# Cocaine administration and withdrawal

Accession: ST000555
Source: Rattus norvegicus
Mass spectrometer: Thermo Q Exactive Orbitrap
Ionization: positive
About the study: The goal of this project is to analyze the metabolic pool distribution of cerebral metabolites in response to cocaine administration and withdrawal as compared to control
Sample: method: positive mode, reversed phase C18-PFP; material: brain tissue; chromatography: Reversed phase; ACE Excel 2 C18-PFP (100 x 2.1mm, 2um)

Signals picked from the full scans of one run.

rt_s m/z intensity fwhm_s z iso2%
353 381.4 1.1e5 2 1 -
353 359.3 1.0e5 2 1 -
353 387.3 6.6e4 4 - -
353 750.9 3.6e4 1 - -
353 288.6 3.5e4 4 - -
353 164.9 5.7e4 5 - -
353 738.2 5.5e4 3 - -
355 268.6 3.6e4 4 - -
355 242.8 3.2e4 4 - -
356 833.5 6.7e4 5 1 -
356 282.8 4.5e4 8 - -
356 450.4 1.4e5 2 - -
356 96.8 9.7e4 3 - -
356 101.2 6.8e4 4 - -
356 882.4 5.6e4 2 1 -
356 612.2 4.4e4 3 - -
356 288.0 3.5e4 3 - -
356 453.0 4.0e4 2 - -
357 815.7 8.6e4 3 - -
357 864.2 5.5e4 3 1 -
357 484.4 3.8e4 3 - -
357 826.0 1.4e5 3 - -
357 622.2 1.1e5 3 - -
357 887.9 6.4e4 2 - -
357 681.5 3.7e4 2 - -
357 817.2 3.1e4 4 - -
357 943.2 3.0e4 4 1 -
357 894.3 3.0e4 3 - -
358 603.6 1.4e5 2 - -
358 264.4 7.4e4 3 - -
358 927.2 7.2e4 2 - -
358 993.8 5.8e4 3 - -
358 828.9 5.6e4 3 - -
358 875.5 5.1e4 2 - -
358 901.3 5.0e4 3 - -
358 798.3 4.9e4 3 - -
358 998.5 4.4e4 2 1 -
358 873.3 4.4e4 2 1 -
358 947.9 4.1e4 5 - -
358 711.9 4.0e4 2 - -
358 972.3 3.6e4 2 - -
358 511.0 3.6e4 4 - -
358 797.5 3.5e4 2 - -
358 686.1 3.3e4 3 - -
358 675.0 3.1e4 2 - -
358 618.4 3.0e4 5 - -
358 919.3 1.3e5 2 1 -
358 634.5 1.3e5 2 - -
358 815.2 1.3e5 4 - -
358 829.6 1.2e5 2 - -
358 901.9 1.2e5 2 - -
358 495.9 9.7e4 4 1 -
358 604.3 8.9e4 2 - -
358 427.0 8.7e4 3 - -
358 686.8 8.7e4 3 - -
358 799.1 6.2e4 2 - -
358 923.4 5.3e4 5 1 -
358 931.5 5.1e4 1 - -
358 869.5 4.7e4 2 - -
358 839.6 4.7e4 2 - -
358 882.0 4.4e4 2 - -
358 459.2 4.3e4 4 - -
358 996.9 4.1e4 2 - -
358 838.5 4.0e4 4 - -
358 680.4 4.0e4 2 - -
358 857.0 3.9e4 4 1 -
358 779.7 3.5e4 2 - -
358 967.5 3.4e4 2 - -
358 872.1 3.1e4 2 - -
358 974.6 2.9e4 4 - -
358 898.0 1.3e5 4 - -
358 688.2 1.1e5 2 - -
358 687.2 1.0e5 2 - -
358 689.4 9.3e4 3 1 -
358 427.4 9.2e4 1 - -
358 816.6 8.5e4 2 - -
358 428.3 6.4e4 2 - -
358 885.6 5.8e4 2 1 -
358 691.9 5.7e4 2 - -
358 976.4 5.0e4 3 1 -
358 692.9 4.5e4 2 - -
358 429.4 4.5e4 4 - -
358 925.2 3.7e4 3 1 -
358 497.5 3.7e4 2 - -
358 761.8 3.5e4 2 - -
358 693.6 3.5e4 3 1 -
358 694.6 3.5e4 3 - -
358 970.6 3.3e4 2 - -
358 918.5 3.2e4 3 - -
358 513.1 3.0e4 2 - -
358 630.1 3.0e4 3 - -
359 507.3 1.2e5 3 1 23
359 844.7 7.1e4 3 1 -
359 692.4 4.8e4 5 - -
359 509.7 3.2e4 3 - -
359 842.7 8.4e4 4 - -
359 439.7 7.7e4 2 - -
359 845.1 6.9e4 3 - -
360 328.1 6.8e4 2 - -
360 203.1 5.2e4 4 - -
360 450.3 4.4e4 9 - -
360 493.5 3.9e4 4 - -
360 301.1 3.4e4 4 - -
360 391.0 3.3e4 6 - -
360 273.2 3.2e4 3 - -
360 315.9 3.1e4 4 - -
360 227.1 3.0e4 3 - -
360 282.5 1.3e5 2 - -
360 256.8 1.3e5 3 1 18
360 332.8 1.1e5 3 1 -
360 334.7 6.6e4 2 1 -
360 288.1 5.1e4 4 - -
360 279.2 4.6e4 20 - -
360 440.5 4.2e4 3 1 -
360 289.1 4.0e4 3 - -
360 271.0 3.9e4 3 - -
360 666.3 3.9e4 9 - -
360 314.9 3.3e4 3 - -
360 312.0 3.3e4 2 - -
360 237.1 3.1e4 25 - -
361 176.0 1.1e5 3 - -
361 439.2 8.4e4 7 - -
361 288.5 6.4e4 4 - -
361 242.7 5.4e4 3 - -
361 260.6 5.0e4 2 - -
361 922.5 4.6e4 8 - -
361 249.2 4.3e4 4 - -
361 262.7 4.0e4 3 - -
361 492.5 3.8e4 5 - -
361 491.5 3.4e4 5 - -
361 384.9 2.9e4 4 - -
361 424.6 2.9e4 3 - -
361 611.4 9.1e4 3 - -
361 843.3 6.3e4 4 - -
361 274.6 5.6e4 6 - -
361 314.0 4.0e4 6 - -
361 313.0 3.8e4 3 - -
361 383.0 3.2e4 4 - -
361 586.2 6.6e4 7 1 19
361 522.3 5.5e4 9 - -
361 300.2 5.0e4 10 - -
361 274.1 3.8e4 12 - -
361 595.3 3.6e4 15 - -
362 376.2 5.0e4 9 - -
362 585.6 3.4e4 3 - -
362 282.0 2.9e4 3 - -
363 409.1 1.2e5 2 - -
363 594.3 7.9e4 14 - -
363 486.3 5.0e4 4 - -
363 843.9 4.5e4 3 - -
363 979.1 3.8e4 6 - -
364 101.2 8.0e4 9 - -
364 980.1 3.0e4 5 - -
365 378.2 3.0e4 8 - -
365 282.2 4.6e4 2 - -
366 824.5 4.0e4 3 - -
366 393.2 3.7e4 4 - -
366 864.0 3.0e4 8 - -
366 833.6 7.4e4 2 1 -
366 836.6 5.3e4 3 1 -
366 822.5 4.6e4 5 1 -
366 850.4 4.5e4 14 1 -
366 314.3 4.4e4 6 - -
366 605.5 4.0e4 10 - -
366 414.9 3.9e4 4 - -
366 593.5 3.7e4 8 - -
366 419.1 3.3e4 7 - -
366 851.3 3.3e4 5 - -
366 620.3 3.3e4 11 - -
366 663.1 3.2e4 5 1 -
366 415.9 2.9e4 4 - -
366 520.2 2.9e4 3 - -
367 798.6 6.6e4 5 1 -
367 412.9 4.5e4 2 - -
367 654.2 4.2e4 6 1 -
367 662.3 3.5e4 6 - -
367 433.5 3.2e4 8 - -
367 816.6 4.4e4 8 1 -
368 300.5 3.5e4 5 - -
368 251.1 6.1e4 18 - -
368 355.0 3.1e4 3 - -
369 815.6 1.2e5 7 - -
369 604.4 5.2e4 12 - -
369 598.3 3.7e4 2 - -
370 607.6 5.2e4 9 - -
370 606.4 4.6e4 14 - -
370 876.5 4.2e4 12 - -
370 281.3 3.2e4 16 - -
371 611.6 1.2e5 4 - -
371 268.7 9.8e4 17 - -
371 610.3 7.3e4 14 - -
371 423.1 7.1e4 3 1 26
371 640.3 6.8e4 6 - -
371 537.4 3.8e4 4 1 -
371 422.4 3.0e4 7 - -
371 700.2 5.4e4 4 1 -
371 684.0 3.0e4 4 - -
372 204.2 7.1e4 18 - -
372 141.2 1.2e5 16 - -
372 254.9 5.9e4 11 - -
